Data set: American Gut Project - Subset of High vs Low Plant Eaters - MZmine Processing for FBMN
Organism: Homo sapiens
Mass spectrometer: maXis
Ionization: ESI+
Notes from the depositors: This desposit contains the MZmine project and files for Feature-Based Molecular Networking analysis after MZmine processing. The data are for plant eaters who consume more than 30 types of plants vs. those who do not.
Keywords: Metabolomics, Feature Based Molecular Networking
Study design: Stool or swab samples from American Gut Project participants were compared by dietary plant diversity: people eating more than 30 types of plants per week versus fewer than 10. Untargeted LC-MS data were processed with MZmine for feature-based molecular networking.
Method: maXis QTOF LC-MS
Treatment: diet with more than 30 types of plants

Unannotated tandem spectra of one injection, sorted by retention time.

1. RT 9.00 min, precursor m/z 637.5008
637.5004 100
357.2766 12
227.1988 10
309.2802 6
358.2811 3
311.2937 3
201.1616 2
149.1311 2
159.1115 1
109.1001 1
355.2592 1
175.1487 1
635.4310 1
123.1138 1

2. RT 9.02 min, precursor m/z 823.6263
823.6270 100
820.6851 13
821.6880 6
255.2293 4
227.2011 2
819.6755 2
311.2935 2
309.2825 2
283.2621 2
117.0912 2
310.2803 1
821.5234 1
307.2538 1
256.2387 1

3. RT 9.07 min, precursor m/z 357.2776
357.2815 100
81.0703 17
355.2798 17
321.2549 16
107.0829 16
133.0985 16
175.1522 13
247.1698 12
149.0985 10
99.0392 10
217.1595 10
161.1339 10
221.1551 10
283.1962 9

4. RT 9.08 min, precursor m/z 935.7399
283.2626 100
284.2666 19
255.2323 17
311.2936 16
312.2973 3
415.3423 2
339.3245 2

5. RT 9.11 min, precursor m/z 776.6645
776.6629 100
255.2322 24
309.2792 13
774.6500 11
227.2013 9
283.2615 7
311.2921 6
310.2809 5
312.3010 5
256.2354 5
133.0837 2
225.9290 1
313.3061 1
773.5104 1

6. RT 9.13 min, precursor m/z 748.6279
283.2627 100
227.2009 95
255.2319 92
311.2938 92
748.6328 64
312.2958 18
256.2361 17
284.2646 13
228.2026 10
95.0841 2
313.3001 2
469.3034 2

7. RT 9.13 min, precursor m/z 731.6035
227.2005 100
255.2317 88
311.2939 88
283.2628 86
312.2978 20
284.2664 17
228.2049 13
256.2353 13
229.2075 2
95.0871 2

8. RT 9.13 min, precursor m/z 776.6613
776.6636 100
255.2319 35
309.2791 25
227.1993 13
774.6469 12
311.2938 8
256.2334 7
283.2619 7
310.2806 4
228.2001 2
312.2970 2
307.2762 1
257.2460 1
497.3536 1

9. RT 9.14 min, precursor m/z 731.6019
227.2002 100
311.2945 95
283.2616 49
255.2325 44
312.2981 25
228.2029 17
256.2337 9
284.2668 8

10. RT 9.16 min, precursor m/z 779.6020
779.6013 100
776.6649 15
777.6574 7
255.2320 3
227.1961 2
312.2933 2
309.2833 2
311.2881 1
256.2358 1
551.3876 1
497.3430 1
310.2820 1
775.6489 1
283.2571 1

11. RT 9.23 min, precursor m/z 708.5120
663.4542 100
495.2660 66
664.4588 43
439.2029 38
551.3287 24
327.0778 23
496.2673 22
607.3901 18
383.1413 17
708.5043 11
440.2052 9
665.4596 9
251.0448 9
608.3903 7

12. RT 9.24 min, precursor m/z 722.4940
663.4545 100
495.2650 68
664.4612 42
439.2036 41
327.0782 28
607.3923 27
496.2708 25
383.1420 16
551.3314 13
608.3957 12
440.2085 11
251.0460 10
665.4601 7
685.4410 7

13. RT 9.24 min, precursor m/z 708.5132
495.2653 100
663.4523 91
664.4563 48
496.2697 36
327.0782 36
551.3262 31
383.1393 27
607.3839 25
251.0500 20
439.2011 19
328.0819 14
440.1986 13
708.5176 12
497.2681 11

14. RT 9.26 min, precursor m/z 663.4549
663.4565 100
495.2667 92
607.3951 70
439.2022 63
551.3295 45
383.1430 38
327.0803 33
608.3913 30
440.2038 23
496.2719 21
251.0496 17
384.1454 16
147.1138 9
660.5781 8

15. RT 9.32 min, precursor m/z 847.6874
283.2625 100
284.2667 18
311.2950 11
255.2312 10
285.2689 2

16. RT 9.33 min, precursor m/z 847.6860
283.2631 100
284.2676 12
255.2321 12
311.2936 10
256.2351 3

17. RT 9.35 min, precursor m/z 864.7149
283.2627 100
864.7153 57
311.2959 48
312.2984 18
284.2674 17
255.2338 15
313.3044 3
227.1991 2

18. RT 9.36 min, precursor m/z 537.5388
282.2793 100
299.3075 40
537.5364 35
281.2960 23
283.2834 19
300.3095 8
95.0863 2

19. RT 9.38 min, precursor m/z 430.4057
430.4054 100
165.0928 11
147.1208 9
95.0838 7
428.3406 5
81.0713 5
111.1147 5
98.9817 4
217.1959 4
229.1969 4
428.3972 4
189.1585 4
247.2272 4
305.7518 4

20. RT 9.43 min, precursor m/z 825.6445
825.6453 100
283.2620 3
284.2660 3
822.6979 1
821.7001 1
255.2303 1

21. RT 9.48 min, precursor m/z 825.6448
825.6450 100
283.2635 3
284.2671 2
821.7040 1
822.6907 1
569.4010 1
256.2318 1

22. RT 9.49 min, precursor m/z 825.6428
825.6451 100
284.2690 2
283.2631 2
821.6786 1
255.2323 1
285.2698 1

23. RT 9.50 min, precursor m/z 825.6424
825.6444 100
283.2625 5
569.4088 2
284.2671 2
627.8519 1
563.4561 1
285.2763 1
255.2333 1
704.8022 1
642.5828 1
617.4203 1
818.8358 1
823.5694 1
681.5463 1

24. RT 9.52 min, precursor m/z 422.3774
422.3795 100
294.2227 12
268.2043 5
191.1774 2
292.2014 2
295.7908 2
182.0955 2
160.0907 2
151.0490 2
198.1315 2
285.9506 2
194.2404 1
255.2086 1
280.2038 1

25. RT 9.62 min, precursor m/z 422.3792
422.3797 100
294.2226 12
268.2065 7
254.1899 3
146.0963 2
244.9546 2
310.7286 2
144.0821 2
200.1439 2
322.2529 1
243.9641 1
228.1745 1
117.9920 1
129.0664 1

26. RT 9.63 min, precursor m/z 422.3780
422.3800 100
294.2225 11
268.2065 7
132.0794 2
297.2000 2
214.1603 1
146.0463 1
254.1897 1
364.2968 1
169.1053 1
336.2862 1
130.0652 1
379.1388 1
292.2169 1

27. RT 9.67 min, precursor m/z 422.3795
422.3796 100
294.2228 14
183.1162 2
268.2086 2
144.0745 2
392.1436 1
145.0919 1
407.3478 1
297.3152 1
335.9376 1
392.3170 1

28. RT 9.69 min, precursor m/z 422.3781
422.3797 100
294.2216 13
130.0608 2
268.2076 2
296.6744 2
312.8117 2
254.1946 2
418.4144 2
211.1308 1
307.9706 1
225.1485 1
394.3488 1
295.2315 1
296.2252 1

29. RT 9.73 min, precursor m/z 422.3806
422.3784 100
294.2213 11
268.2027 5
269.2130 4
295.2221 3
296.2333 2
403.2937 2
301.2104 2
266.1915 1
350.2808 1
144.0791 1
419.5167 1
312.2959 1
297.2386 1

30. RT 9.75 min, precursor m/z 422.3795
422.3770 100
294.2214 10
268.2084 6
269.2180 3
141.0214 2
200.1472 2
266.1872 2
273.2603 2
168.0871 2
238.1620 1
292.2004 1
356.3600 1
365.3009 1
132.0772 1
